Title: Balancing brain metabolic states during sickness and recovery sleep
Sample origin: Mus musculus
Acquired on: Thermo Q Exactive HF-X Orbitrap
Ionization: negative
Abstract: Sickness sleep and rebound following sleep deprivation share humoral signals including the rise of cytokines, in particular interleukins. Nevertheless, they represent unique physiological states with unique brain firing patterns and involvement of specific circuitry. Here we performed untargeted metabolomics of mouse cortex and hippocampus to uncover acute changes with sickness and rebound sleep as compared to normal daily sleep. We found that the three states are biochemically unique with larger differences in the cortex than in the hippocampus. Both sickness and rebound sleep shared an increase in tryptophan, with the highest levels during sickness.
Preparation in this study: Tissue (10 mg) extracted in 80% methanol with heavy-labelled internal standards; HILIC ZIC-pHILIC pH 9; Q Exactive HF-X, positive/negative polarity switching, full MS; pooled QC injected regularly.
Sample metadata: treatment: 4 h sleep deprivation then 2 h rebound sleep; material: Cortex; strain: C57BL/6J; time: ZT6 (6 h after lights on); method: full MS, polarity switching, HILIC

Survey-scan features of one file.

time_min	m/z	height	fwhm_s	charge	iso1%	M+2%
1.86	188.093	1.9e6	7	1	8	-
1.86	102.056	1.1e6	16	-	-	-
1.88	138.020	3.6e6	21	-	-	-
1.88	116.928	6.5e5	5	-	-	-
1.88	86.975	5.4e5	8	-	-	-
1.88	147.030	4.8e5	11	-	-	-
1.90	123.022	3.9e6	7	-	-	-
1.90	128.035	3.6e6	11	1	6	-
1.90	156.946	1.4e6	7	-	-	-
1.90	170.997	1.3e6	11	-	-	-
1.90	242.103	6.1e5	11	1	18	-
1.90	234.923	5.6e5	8	-	-	-
1.90	140.072	4.0e5	13	-	-	-
1.90	159.066	3.7e5	19	-	-	-
1.90	139.016	3.7e5	7	-	-	-
1.90	189.077	3.6e5	13	-	-	-
1.92	75.009	2.8e6	3	-	-	-
1.92	171.066	7.2e5	13	-	-	-
1.96	157.123	3.7e6	4	-	-	-
1.96	138.020	3.6e6	7	-	-	-
1.96	377.142	3.4e5	11	-	-	-
1.96	172.958	3.1e5	15	-	-	-
2.00	75.004	2.1e6	8	-	-	-
2.01	150.004	4.3e5	15	-	-	-
2.03	106.041	1.3e6	6	-	-	-
2.11	101.061	4.5e6	13	-	-	-
2.13	143.108	3.3e6	12	-	-	-
2.13	73.029	2.1e6	9	-	-	-
2.13	123.902	7.1e5	17	-	-	-
2.13	248.973	3.7e5	12	-	-	-
2.14	121.029	4.5e6	10	-	-	-
2.14	129.092	2.8e6	15	-	-	-
2.14	166.051	3.4e5	34	-	-	-
2.16	75.004	3.5e6	4	-	-	-
2.16	74.997	1.1e6	7	-	-	-
2.20	157.123	4.5e6	16	-	-	-
2.20	108.996	4.1e5	36	-	-	-
2.20	107.934	3.0e5	16	-	-	-
2.20	196.867	2.9e5	11	-	-	-
2.22	93.034	4.3e6	21	-	-	-
2.26	105.936	6.2e5	18	-	-	-
2.29	121.029	3.9e6	6	-	-	-
2.31	157.123	4.6e6	8	-	-	-
2.31	179.011	1.8e6	44	1	7	-
2.33	73.030	2.2e6	9	-	-	-
2.33	135.971	4.9e5	35	-	-	-
2.35	138.020	3.7e6	7	-	-	-
2.35	129.092	2.6e6	13	-	-	-
2.35	84.009	2.5e6	28	-	-	-
2.37	87.045	3.3e6	16	-	-	-
2.39	132.057	4.4e5	9	-	-	-
2.41	157.123	4.4e6	12	-	-	-
2.41	75.004	4.2e6	4	1	3	-
2.41	93.034	4.0e6	11	-	-	-
2.41	75.021	8.4e5	3	-	-	-
2.44	121.029	4.0e6	8	-	-	-
2.44	150.004	5.8e5	12	-	-	-
2.46	77.013	3.7e6	11	-	-	-
2.50	83.025	1.6e6	6	-	-	-
2.52	91.030	1.3e6	4	-	-	-
2.52	132.057	9.7e5	6	-	-	-
2.52	133.052	6.0e5	6	-	-	-
2.52	159.067	3.7e5	4	-	-	-
2.52	166.051	3.3e5	31	-	-	-
2.52	147.067	3.0e5	4	-	-	-
2.56	121.029	4.3e6	10	-	-	-
2.59	91.030	1.9e6	6	-	-	-
2.59	253.217	4.3e5	44	1	21	-
2.61	75.014	2.8e6	7	-	-	-
2.61	120.057	1.1e6	10	-	-	-
2.63	116.928	5.1e5	28	-	-	-
2.63	116.934	5.0e5	49	-	-	-
2.65	157.123	4.0e6	26	-	-	-
2.65	93.034	3.9e6	11	-	-	-
2.65	138.020	3.2e6	12	-	-	-
2.65	92.025	2.8e6	6	-	-	-
2.65	112.985	1.4e6	7	-	-	-
2.65	115.004	7.6e5	10	-	-	-
2.65	115.921	4.9e5	9	-	-	-
2.65	241.217	4.4e5	75	-	-	-
2.65	187.062	3.5e5	15	-	-	-
2.65	173.047	2.9e5	12	-	-	-
2.67	130.944	5.4e5	10	-	-	-
2.69	82.041	3.2e6	8	-	-	-
2.69	147.068	1.6e6	7	-	-	-
2.69	171.103	4.0e5	373	-	-	-
2.71	101.061	4.6e6	21	-	-	-
2.71	121.029	4.1e6	10	-	-	-
2.71	93.034	3.8e6	21	-	-	-
2.71	107.044	2.9e6	8	1	4	-
2.71	133.052	2.3e6	9	-	-	-
2.71	117.056	2.1e6	12	1	5	-
2.71	81.046	1.5e6	24	-	-	-
2.71	75.014	1.2e6	6	-	-	-
2.71	154.087	1.1e6	29	-	-	-
2.71	157.052	1.1e6	11	1	10	-
2.71	123.068	6.1e5	25	-	-	-
2.71	248.582	5.1e5	25	-	-	-
2.74	171.068	1.2e6	11	-	-	-
2.74	462.299	6.9e5	12	1	22	-
2.76	147.068	1.7e6	4	-	-	-
2.76	524.278	1.0e6	12	1	27	-
2.76	106.032	4.5e5	13	-	-	-
2.76	204.033	3.7e5	11	-	-	-
2.78	75.010	1.3e6	15	-	-	-
2.78	500.278	5.0e5	12	-	-	-
2.78	150.004	4.7e5	21	-	-	-
2.80	166.994	1.6e6	234	-	-	-
2.80	478.294	1.1e6	12	1	31	-
2.80	480.309	8.2e5	13	1	21	-
2.80	239.140	6.0e5	43	-	-	-
2.80	279.163	4.0e5	33	-	-	-
2.80	436.283	3.5e5	11	-	-	-
2.82	185.083	3.8e5	19	-	-	-
2.82	110.025	2.9e5	29	-	-	-
2.84	75.014	8.8e5	8	-	-	-
2.84	339.200	3.7e5	26	-	-	-
2.85	161.083	1.0e6	27	-	-	-
2.85	119.061	4.8e5	25	-	-	-
2.87	107.044	3.5e6	8	-	-	-
2.87	130.041	2.6e6	24	1	6	-
2.87	118.041	2.2e6	25	-	-	-
2.87	147.068	2.0e6	7	-	-	-
2.87	159.068	1.3e6	7	-	-	-
2.87	171.068	1.3e6	7	-	-	-
2.87	190.054	5.6e5	8	-	-	-
2.89	133.992	2.4e6	6	-	-	-
2.89	208.065	2.2e6	6	1	9	-
2.89	110.036	1.5e6	26	-	-	-
2.89	111.056	1.4e6	26	-	-	-
2.89	138.067	1.3e6	26	-	-	-
2.89	114.936	1.3e6	48	-	-	-
2.89	68.014	1.1e6	4	-	-	-
2.89	97.041	1.0e6	26	-	-	-
2.89	76.988	1.0e6	9	-	-	-
2.89	162.078	9.8e5	25	-	-	-
2.89	82.030	9.8e5	25	-	-	-
2.89	311.169	9.2e5	30	1	17	-
2.89	325.184	8.7e5	27	-	-	-
2.89	104.025	8.6e5	6	-	-	-
2.89	241.072	6.8e5	21	-	-	-
2.89	65.998	5.1e5	7	-	-	-
2.89	66.010	5.1e5	6	-	-	-
2.89	160.063	4.4e5	11	-	-	-
2.89	297.153	4.4e5	26	-	-	-
2.89	80.025	3.9e5	9	-	-	-
2.89	67.030	3.7e5	8	-	-	-
2.89	136.991	3.5e5	8	-	-	-
2.89	177.023	3.1e5	6	-	-	-
2.89	293.179	2.9e5	34	-	-	-
2.91	145.052	4.4e6	13	-	-	-
2.91	120.057	4.3e6	24	-	-	-
2.91	135.945	3.5e6	18	1	4	40
2.91	92.025	3.3e6	20	-	-	-
2.91	121.052	3.0e6	10	-	-	-
2.91	105.046	2.5e6	25	-	-	-
2.91	248.080	2.1e6	24	-	-	-
2.91	112.986	1.6e6	19	-	-	-
2.91	265.148	1.4e6	31	-	-	-
2.91	452.278	1.4e6	7	1	22	-
2.91	582.342	1.0e6	12	1	28	-
2.91	108.020	9.3e5	13	-	-	-
2.91	99.020	8.7e5	10	-	-	-
2.91	86.025	7.4e5	26	-	-	-
2.91	116.025	6.9e5	13	-	-	-
2.91	584.357	6.7e5	11	1	29	-
2.91	134.060	6.0e5	10	-	-	-
2.91	437.267	5.8e5	10	1	18	-
2.91	69.009	5.2e5	19	-	-	-
2.91	241.996	4.5e5	6	-	-	-
2.93	409.236	4.5e6	4	1	20	-
2.93	435.252	2.6e6	4	1	17	-
2.93	273.053	2.1e6	3	-	-	-
2.93	147.068	2.0e6	4	-	-	-
2.93	107.025	1.3e6	15	-	-	-
2.93	494.325	1.2e6	4	-	-	-
2.93	572.219	1.2e6	4	-	-	-
2.93	359.030	1.2e6	4	-	-	-
2.93	308.163	1.0e6	4	-	-	-
2.93	96.057	1.0e6	11	-	-	-
2.93	90.010	9.7e5	18	-	-	-
2.93	329.020	7.6e5	4	-	-	-
2.93	71.014	7.5e5	22	-	-	-
2.93	226.108	7.4e5	4	-	-	-
2.93	464.278	7.1e5	4	-	-	-
2.93	98.025	5.9e5	55	-	-	-
2.93	126.031	5.8e5	37	-	-	-
2.93	190.018	4.2e5	6	-	-	-
2.93	451.090	4.0e5	6	-	-	-
2.93	110.044	3.9e5	30	-	-	-
2.93	138.031	3.8e5	15	-	-	-
2.93	94.030	3.4e5	35	-	-	-
2.93	119.036	2.9e5	15	-	-	-
2.95	133.051	3.6e6	3	-	-	-
2.95	321.155	2.7e6	4	-	-	-
2.95	469.101	2.7e6	6	1	14	-
2.95	111.009	2.7e6	3	-	-	-
2.95	143.035	2.6e6	3	-	-	-
2.95	180.034	2.0e6	6	-	-	-
2.95	111.020	2.0e6	6	-	-	-
2.95	129.056	1.8e6	6	-	-	-
2.95	99.009	1.7e6	4	-	-	-
2.95	137.036	1.6e6	4	-	-	-
2.95	217.119	1.5e6	3	-	-	-
2.95	227.202	1.2e6	20	1	15	-
2.95	156.067	1.2e6	6	-	-	-
2.95	95.025	1.2e6	12	-	-	-
2.95	133.087	1.0e6	4	-	-	-
2.95	167.002	9.3e5	7	-	-	-
2.95	170.082	9.1e5	4	-	-	-
2.95	131.035	8.3e5	4	-	-	-
2.95	131.071	8.3e5	4	-	-	-
2.95	143.071	7.8e5	7	-	-	-
2.95	468.104	7.8e5	4	-	-	-
2.95	322.078	7.3e5	3	-	-	-
2.95	188.056	7.2e5	4	-	-	-
2.95	322.106	6.5e5	3	-	-	-
2.95	145.051	6.2e5	10	-	-	-
2.95	185.046	6.2e5	4	-	-	-
2.95	273.091	5.8e5	7	-	-	-
2.95	156.030	5.8e5	4	-	-	-
2.95	161.047	5.4e5	11	-	-	-
2.95	274.075	5.2e5	3	-	-	-
2.95	215.092	4.9e5	6	-	-	-
2.95	100.040	4.9e5	34	-	-	-
2.95	99.045	4.7e5	15	-	-	-
2.95	114.020	4.6e5	13	-	-	-
2.95	221.030	4.4e5	3	-	-	-
2.95	187.098	4.3e5	11	-	-	-
2.95	145.087	4.0e5	4	-	-	-
2.95	165.056	4.0e5	6	-	-	-
2.95	155.035	3.9e5	9	-	-	-
2.95	127.040	3.7e5	8	-	-	-
2.95	97.029	3.6e5	7	-	-	-
2.95	316.140	3.5e5	3	-	-	-
2.95	284.126	3.3e5	8	-	-	-
2.95	136.040	3.1e5	3	-	-	-
2.95	155.071	3.1e5	13	-	-	-
2.97	134.047	2.6e6	4	-	-	-
2.97	152.535	2.6e6	6	-	-	-
2.97	132.012	8.6e5	4	-	-	-
2.97	311.654	8.4e5	3	-	-	-
2.97	241.084	7.8e5	8	-	-	-
2.97	227.587	7.0e5	6	-	-	-
2.97	120.020	6.4e5	8	-	-	-
2.97	135.031	6.1e5	15	-	-	-
2.97	156.057	6.0e5	12	-	-	-
2.97	88.040	4.9e5	21	-	-	-
2.97	140.046	4.7e5	28	-	-	-
2.97	771.426	4.6e5	4	2	129	-
2.97	470.197	4.3e5	4	-	-	-
2.97	137.047	3.7e5	17	-	-	-
2.97	114.056	3.1e5	8	-	-	-
2.97	103.999	3.0e5	15	-	-	-
2.99	130.051	1.5e6	8	-	-	-
2.99	306.076	8.7e5	6	-	-	-
2.99	151.051	7.3e5	6	-	-	-
3.00	134.036	4.2e6	11	-	-	-
3.00	148.052	4.1e6	4	-	-	-
3.00	147.068	4.1e6	3	-	-	-
3.00	163.062	4.1e6	15	1	6	-
3.00	157.052	4.0e6	4	-	-	-
3.00	124.052	3.6e6	16	-	-	-
3.00	171.068	3.4e6	4	-	-	-
3.00	136.052	3.2e6	15	-	-	-
3.00	159.068	3.1e6	4	-	-	-
3.00	186.078	2.8e6	15	1	9	-
3.00	150.067	2.8e6	13	-	-	-
3.00	148.063	2.7e6	7	-	-	-
3.00	122.036	2.6e6	12	-	-	-
3.00	175.063	2.4e6	8	-	-	-
3.00	172.063	2.4e6	13	-	-	-
3.00	173.083	2.2e6	3	-	-	-
3.00	177.078	1.9e6	12	-	-	-
3.00	146.072	1.9e6	4	-	-	-
3.00	200.094	1.8e6	4	-	-	-
3.00	198.078	1.8e6	12	-	-	-
3.00	162.067	1.8e6	6	-	-	-
3.00	225.089	1.7e6	4	1	9	-
3.00	149.047	1.7e6	9	-	-	-
3.00	135.068	1.7e6	12	-	-	-
3.00	213.089	1.6e6	12	-	-	-
3.00	144.057	1.6e6	13	-	-	-
3.00	90.028	1.6e6	4	-	-	-
3.00	174.078	1.6e6	8	-	-	-
3.00	160.063	1.6e6	4	-	-	-
3.00	189.078	1.5e6	8	-	-	-
3.00	202.073	1.4e6	7	-	-	-
3.00	134.072	1.4e6	15	-	-	-
3.00	161.047	1.3e6	3	-	-	-
3.00	216.089	1.3e6	4	-	-	-
3.00	184.063	1.3e6	8	-	-	-
3.00	108.057	1.3e6	16	-	-	-
3.00	158.047	1.2e6	10	-	-	-
3.00	173.047	1.2e6	4	-	-	-
3.00	187.062	1.2e6	4	-	-	-
3.00	158.072	1.1e6	7	-	-	-
3.00	239.105	1.1e6	9	-	-	-
3.00	214.073	1.0e6	8	-	-	-
3.00	146.036	1.0e6	10	-	-	-
3.00	252.100	1.0e6	7	-	-	-
3.00	204.089	1.0e6	7	-	-	-
3.00	228.089	1.0e6	4	-	-	-
3.00	188.058	1.0e6	10	-	-	-
3.00	190.073	1.0e6	11	-	-	-
3.00	201.089	9.9e5	8	-	-	-
3.00	185.083	9.9e5	9	-	-	-
3.00	133.041	9.8e5	7	-	-	-
3.00	223.074	9.7e5	8	-	-	-
3.00	212.094	9.0e5	16	-	-	-
3.00	183.068	8.5e5	8	-	-	-
3.00	215.105	8.4e5	8	-	-	-
3.00	240.100	8.3e5	9	-	-	-
3.00	211.074	8.1e5	10	-	-	-
3.00	201.078	8.0e5	11	-	-	-
3.00	160.052	7.9e5	12	-	-	-
3.00	188.094	7.8e5	9	-	-	-
3.00	108.040	7.7e5	9	-	-	-
3.00	146.047	7.7e5	6	-	-	-
3.00	164.047	7.6e5	7	-	-	-
3.00	199.074	7.6e5	9	-	-	-
3.00	210.079	7.5e5	15	-	-	-
3.00	94.005	7.4e5	8	-	-	-
3.00	151.062	7.4e5	8	-	-	-
3.00	237.089	7.4e5	10	-	-	-
3.00	94.041	7.2e5	7	-	-	-
3.00	159.031	7.0e5	7	-	-	-
3.00	135.056	6.9e5	12	-	-	-
3.00	266.116	6.9e5	10	-	-	-
3.00	243.100	6.9e5	9	-	-	-
3.00	174.067	6.7e5	9	-	-	-
3.00	229.084	6.6e5	9	-	-	-
3.00	187.074	6.6e5	9	-	-	-
3.00	164.083	6.5e5	26	-	-	-
3.00	150.031	6.5e5	11	-	-	-
3.00	227.105	6.4e5	11	-	-	-
3.00	166.062	6.4e5	8	-	-	-
3.00	112.041	6.4e5	9	-	-	-
3.00	152.046	6.3e5	12	-	-	-
3.00	191.094	6.3e5	12	-	-	-
3.00	255.100	6.3e5	9	-	-	-
3.00	200.058	6.2e5	10	-	-	-
3.00	143.036	6.2e5	11	-	-	-
3.00	191.057	6.1e5	10	-	-	-
3.00	165.078	6.0e5	15	-	-	-
3.00	147.031	5.8e5	11	-	-	-
3.00	218.068	5.7e5	7	-	-	-
3.00	139.051	5.7e5	7	-	-	-
3.00	89.031	5.6e5	4	-	-	-
3.00	224.094	5.6e5	11	-	-	-
3.00	203.094	5.5e5	9	-	-	-
3.00	178.062	5.3e5	7	-	-	-
3.00	199.062	5.3e5	8	-	-	-
3.00	230.105	5.2e5	9	-	-	-
3.00	176.058	5.2e5	9	-	-	-
3.00	217.084	5.0e5	8	-	-	-
3.00	176.083	5.0e5	10	-	-	-
3.00	278.116	5.0e5	6	-	-	-
3.00	119.036	4.9e5	6	-	-	-
3.00	254.116	4.9e5	7	-	-	-
3.00	93.009	4.9e5	18	-	-	-
3.00	193.073	4.8e5	10	-	-	-
3.00	179.057	4.8e5	7	-	-	-
3.00	164.058	4.8e5	9	-	-	-
3.00	126.067	4.7e5	8	-	-	-
3.00	205.073	4.5e5	9	-	-	-
3.00	149.083	4.5e5	10	-	-	-
3.00	176.046	4.5e5	8	-	-	-
3.00	203.057	4.4e5	9	-	-	-
3.00	158.036	4.4e5	9	-	-	-
3.00	178.073	4.4e5	10	-	-	-
3.00	123.020	4.4e5	16	-	-	-
3.00	217.072	4.3e5	8	-	-	-
3.00	119.025	4.3e5	15	-	-	-
3.00	282.111	4.2e5	7	-	-	-
3.00	264.101	4.1e5	10	-	-	-
3.00	127.051	3.9e5	29	-	-	-
3.00	117.021	3.9e5	15	-	-	-
3.00	189.089	3.8e5	15	-	-	-
3.00	226.073	3.8e5	10	-	-	-
3.00	154.062	3.8e5	8	-	-	-
3.00	179.094	3.8e5	10	-	-	-
3.00	240.089	3.6e5	7	-	-	-
3.00	112.015	3.6e5	16	-	-	-
3.00	241.120	3.5e5	9	-	-	-
3.00	253.121	3.5e5	7	-	-	-
3.00	142.041	3.5e5	16	-	-	-
3.00	169.052	3.4e5	22	-	-	-
3.00	177.042	3.4e5	12	-	-	-
3.00	192.089	3.3e5	7	-	-	-
3.00	123.031	3.1e5	12	-	-	-
3.02	378.241	2.7e6	8	1	17	-
3.02	432.181	8.5e5	9	1	22	-
3.02	376.226	3.7e5	8	-	-	-
3.02	281.099	2.9e5	9	-	-	-
3.04	129.092	2.6e6	18	-	-	-
3.06	173.083	1.7e6	4	-	-	-
3.06	177.078	1.2e6	3	-	-	-
3.10	121.029	4.1e6	8	-	-	-
3.10	917.480	6.3e5	16	2	85	-
